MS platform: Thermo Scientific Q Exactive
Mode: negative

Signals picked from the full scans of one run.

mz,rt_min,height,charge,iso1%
528.263,2.82,3.9e6,1,29
512.268,2.83,2.5e7,1,29
467.156,2.83,1.5e6,1,23
574.269,2.84,1.5e6,1,31
514.284,2.84,9.4e7,1,29
87.009,2.85,7.6e6,1,3
115.076,2.85,4.6e6,1,6
454.188,2.87,1.7e6,1,25
361.182,2.88,1.8e6,1,24
451.214,2.88,5.0e6,1,26
158.061,2.88,3.4e6,1,10
339.145,2.88,1.4e6,-,-
101.061,2.89,9.5e5,-,-
134.895,2.89,4.2e6,-,-
192.066,2.89,1.9e6,1,11
410.200,2.89,1.6e6,1,24
526.165,2.89,9.9e5,1,30
427.169,2.90,3.5e6,1,26
136.892,2.90,1.3e6,-,-
511.704,2.91,1.0e6,2,58
330.134,2.92,2.3e6,2,30
530.279,2.92,5.5e6,1,29
602.346,2.92,4.1e6,1,36
626.346,2.92,9.7e5,-,-
71.013,2.93,2.0e6,1,3
578.302,2.94,5.6e6,1,29
619.289,2.94,3.5e6,1,33
578.346,2.94,2.1e6,1,32
524.278,2.94,1.5e6,1,31
580.362,2.94,1.2e6,1,33
582.378,2.94,1.0e6,1,34
530.301,2.94,7.5e6,1,25
554.346,2.94,5.4e6,1,27
554.302,2.94,3.1e6,1,29
500.278,2.94,2.3e6,1,26
307.112,2.94,1.8e6,-,-
556.318,2.94,1.7e6,1,28
602.303,2.94,1.3e6,-,-
558.333,2.94,1.2e6,1,31
195.976,2.95,1.3e6,-,-
72.943,2.95,1.0e6,-,-
75.008,2.95,2.4e6,-,-
70.946,2.95,1.2e6,-,-
140.976,2.95,1.2e6,-,-
142.973,2.95,1.1e6,-,-
193.979,2.95,1.0e6,-,-
464.302,2.96,1.5e6,-,-
73.029,3.04,1.5e6,-,-
98.967,3.07,3.7e6,-,-
96.970,3.08,9.7e6,-,-
119.035,3.09,5.1e6,-,-
197.808,3.10,6.0e6,1,2
141.017,3.10,5.3e6,1,4
195.811,3.10,5.0e6,1,2
160.842,3.10,3.5e6,1,2
155.911,3.15,1.0e6,-,-
208.934,3.17,1.4e6,-,-
92.928,3.17,3.5e6,-,-
94.925,3.20,2.4e6,-,-
85.999,3.32,1.6e6,-,-
80.917,3.49,3.8e6,-,-
78.919,3.49,3.2e6,-,-
94.981,3.53,3.9e6,-,-
248.997,3.67,3.5e6,1,11
89.024,3.70,2.5e6,-,-
126.905,3.70,2.0e6,-,-
117.019,3.70,1.5e6,1,5
189.004,3.71,4.2e6,1,7
144.045,3.72,2.0e6,-,-
161.009,3.72,1.1e6,1,6
161.108,3.72,1.2e6,1,12
158.061,3.73,1.9e7,1,11
295.609,3.75,1.1e6,-,-
333.091,3.76,9.8e5,1,17
106.041,3.77,1.5e6,1,5
101.024,3.77,1.3e6,1,5
202.091,3.78,1.3e6,1,9
512.268,3.79,1.8e6,1,28
87.009,3.94,4.0e6,1,4
115.077,4.00,2.3e6,1,6
241.073,4.00,9.6e5,1,12
514.284,4.02,5.3e6,1,29
512.268,4.02,1.9e6,1,29
95.025,4.06,1.7e6,1,6
426.185,4.08,1.6e6,1,24
450.230,4.08,1.0e6,1,26
254.981,4.26,1.7e6,1,7
168.067,6.38,2.9e6,-,-
288.620,6.96,1.0e6,2,31
162.839,6.97,3.9e6,-,-
160.842,6.97,3.8e6,-,-
296.617,6.98,1.5e6,2,27
579.305,6.98,1.1e6,-,-
556.318,6.98,1.1e6,-,-
514.284,6.99,9.2e6,1,27
160.842,6.99,4.7e6,-,-
162.839,6.99,4.6e6,-,-
530.302,7.00,5.6e6,1,24
578.302,7.00,3.5e6,-,-
554.302,7.00,2.3e6,1,30
619.289,7.00,1.8e6,1,35
580.298,7.00,9.9e5,1,38
530.279,7.05,1.9e6,1,32
488.492,7.11,1.1e6,-,-
437.486,7.11,1.0e6,-,-
407.989,7.15,2.0e6,-,-
463.987,7.15,1.6e6,-,-
355.984,7.18,3.2e6,-,-
464.986,7.19,2.3e6,-,-
357.981,7.19,2.0e6,-,-
331.480,7.19,1.9e6,-,-
383.484,7.19,1.6e6,-,-
436.488,7.19,1.4e6,-,-
517.989,7.19,1.2e6,-,-
499.656,7.19,1.1e6,-,-
330.481,7.19,3.2e6,-,-
250.976,7.20,2.7e6,-,-
515.992,7.21,1.5e6,-,-
91.967,7.21,1.5e6,-,-
302.981,7.22,9.8e5,-,-
491.488,7.23,9.7e5,-,-
246.982,7.24,2.5e6,-,-
384.483,7.24,1.2e6,-,-
301.983,7.25,4.7e6,-,-
460.992,7.25,2.1e6,-,-
327.486,7.25,1.8e6,-,-
358.980,7.25,1.5e6,-,-
74.940,7.25,3.4e6,-,-
408.987,7.25,1.4e6,-,-
87.973,7.26,1.2e7,-,-
144.970,7.26,6.4e6,-,-
123.949,7.26,4.6e6,-,-
329.483,7.26,3.8e6,-,-
328.484,7.26,3.3e6,-,-
462.989,7.26,3.5e6,-,-
382.486,7.26,1.8e6,-,-
461.991,7.26,1.4e6,-,-
490.489,7.26,1.3e6,-,-
498.325,7.26,1.3e6,-,-
498.990,7.26,1.2e6,1,15
435.489,7.26,1.2e6,-,-
838.005,7.26,1.1e6,-,-
248.979,7.27,4.1e6,-,-
356.983,7.27,4.0e6,-,-
354.986,7.27,3.7e6,-,-
409.986,7.27,2.9e6,1,41
127.943,7.27,1.6e6,-,-
489.491,7.27,1.3e6,-,-
353.987,7.27,1.2e6,-,-
140.976,7.27,2.0e7,-,-
142.973,7.27,1.9e7,-,-
89.970,7.27,8.5e6,-,-
125.946,7.27,4.6e6,-,-
303.980,7.27,3.7e6,-,-
106.923,7.27,2.6e6,-,-
108.920,7.27,2.5e6,-,-
381.487,7.27,1.2e6,-,-
70.946,7.28,2.1e7,-,-
72.943,7.28,1.8e7,-,-
195.976,7.28,1.7e7,-,-
193.979,7.28,1.2e7,-,-
197.973,7.28,8.1e6,-,-
199.970,7.28,1.9e6,-,-
497.659,7.28,9.7e5,-,-
299.985,7.29,2.1e6,-,-
305.977,7.30,1.5e6,-,-
101.024,7.38,3.0e6,1,5
73.029,7.44,1.5e6,1,4
190.037,7.44,1.3e6,1,9
155.911,7.45,2.2e6,1,14
243.062,7.46,2.8e6,1,9
142.998,7.46,1.1e6,-,-
279.039,7.47,1.3e7,1,10
302.066,7.47,9.3e6,1,10
182.930,7.48,5.7e6,1,13
100.023,7.48,2.8e6,-,-
160.842,7.49,3.4e6,1,3
144.012,7.49,2.3e6,1,5
303.146,7.49,1.1e6,1,17
122.976,7.49,1.1e6,-,-
164.836,7.49,9.8e5,1,6
213.017,7.49,3.7e6,1,8
226.996,7.50,4.9e6,1,7
96.970,7.50,4.9e6,1,1
134.895,7.50,3.0e6,-,-
306.058,7.50,2.8e6,1,11
142.998,7.50,1.3e6,1,5
136.891,7.50,9.9e5,-,-
209.949,7.51,1.2e7,1,12
132.012,7.51,1.6e6,1,5
326.110,7.51,4.0e6,1,13
329.085,7.51,2.2e6,1,11
208.986,7.51,1.0e6,-,-
197.808,7.56,3.3e6,1,3
195.811,7.56,2.6e6,-,-
254.015,7.56,1.0e6,-,-
106.041,7.65,9.7e5,1,6
157.036,7.76,2.4e6,1,5
89.024,7.76,1.6e7,-,-
103.040,7.86,1.4e7,-,-
